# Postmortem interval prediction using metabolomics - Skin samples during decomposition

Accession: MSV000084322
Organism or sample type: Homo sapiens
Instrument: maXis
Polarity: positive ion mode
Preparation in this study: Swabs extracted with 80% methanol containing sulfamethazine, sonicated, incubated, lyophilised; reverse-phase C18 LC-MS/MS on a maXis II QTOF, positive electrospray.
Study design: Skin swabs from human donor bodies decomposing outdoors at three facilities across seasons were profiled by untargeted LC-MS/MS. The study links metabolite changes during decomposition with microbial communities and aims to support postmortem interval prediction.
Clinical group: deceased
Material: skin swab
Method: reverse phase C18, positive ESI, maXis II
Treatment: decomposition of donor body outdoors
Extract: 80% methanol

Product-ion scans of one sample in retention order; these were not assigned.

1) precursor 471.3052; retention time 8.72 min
    109.102 / 12
    150.071 / 11
    163.079 / 13
    205.035 / 7
    247.784 / 8
    337.120 / 14
    411.354 / 5
    432.389 / 10
    468.409 / 8
    469.307 / 5
    469.360 / 6
    471.304 / 100

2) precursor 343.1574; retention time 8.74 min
    91.053 / 2
    105.030 / 27
    121.056 / 18
    163.006 / 7
    163.046 / 9
    163.074 / 100
    164.079 / 16
    221.125 / 6
    245.121 / 9
    340.972 / 13
    341.272 / 21
    341.336 / 10

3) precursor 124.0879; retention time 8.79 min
    123.056 / 19
    123.099 / 28
    124.036 / 15
    124.087 / 100

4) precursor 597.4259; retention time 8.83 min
    135.063 / 5
    173.156 / 14
    182.124 / 5
    213.120 / 6
    214.143 / 7
    240.140 / 5
    245.948 / 5
    280.116 / 4
    291.201 / 5
    313.210 / 8
    315.159 / 4
    342.312 / 4
    343.202 / 5
    413.372 / 9
    427.309 / 7
    445.302 / 5
    559.390 / 4
    594.466 / 5
    595.367 / 7
    595.463 / 35
    595.517 / 9
    597.424 / 100

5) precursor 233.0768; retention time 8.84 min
    233.022 / 12
    233.080 / 100
    233.288 / 5

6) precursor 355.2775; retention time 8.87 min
    98.987 / 100
    298.240 / 75

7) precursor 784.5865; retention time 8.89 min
    177.117 / 8
    217.141 / 7
    229.148 / 6
    251.214 / 6
    261.087 / 5
    273.208 / 5
    279.236 / 9
    305.157 / 6
    365.139 / 6
    381.246 / 6
    413.354 / 5
    429.239 / 7
    466.287 / 5
    483.365 / 7
    511.406 / 7
    617.528 / 6
    646.399 / 6
    727.583 / 7
    781.299 / 5
    781.566 / 6
    782.633 / 6
    784.586 / 100

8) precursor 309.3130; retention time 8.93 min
    97.107 / 27
    137.128 / 7
    151.155 / 22
    165.153 / 15
    183.170 / 47
    184.210 / 5
    309.309 / 100

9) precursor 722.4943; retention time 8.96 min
    214.117 / 8
    229.148 / 8
    251.051 / 8
    327.074 / 17
    379.192 / 8
    383.140 / 33
    439.207 / 37
    440.212 / 13
    495.271 / 49
    496.269 / 17
    551.241 / 9
    551.323 / 37
    552.331 / 16
    607.394 / 28
    608.387 / 17
    609.338 / 7
    663.352 / 9
    663.451 / 100
    664.451 / 57
    665.438 / 9
    685.416 / 22
    720.535 / 7

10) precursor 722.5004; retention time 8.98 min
    150.102 / 15
    255.238 / 15
    257.211 / 16
    283.258 / 16
    291.197 / 13
    327.076 / 16
    383.116 / 18
    383.144 / 21
    383.314 / 14
    439.204 / 44
    440.199 / 14
    455.423 / 14
    495.210 / 14
    495.261 / 36
    496.269 / 13
    497.277 / 18
    551.349 / 32
    552.324 / 19
    607.400 / 34
    663.461 / 100
    664.459 / 43
    685.437 / 35

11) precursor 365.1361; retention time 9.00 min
    135.118 / 5
    347.202 / 4
    349.200 / 3
    365.132 / 100

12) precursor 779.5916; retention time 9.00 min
    115.074 / 4
    171.136 / 49
    172.143 / 8
    184.075 / 12
    199.168 / 20
    200.175 / 4
    227.200 / 100
    228.160 / 5
    228.201 / 20
    229.203 / 4
    255.158 / 4
    255.203 / 6
    255.235 / 8
    256.234 / 6
    283.189 / 5
    283.262 / 71
    284.264 / 21
    359.278 / 7
    431.307 / 4
    693.952 / 4
    694.010 / 8
    779.585 / 4
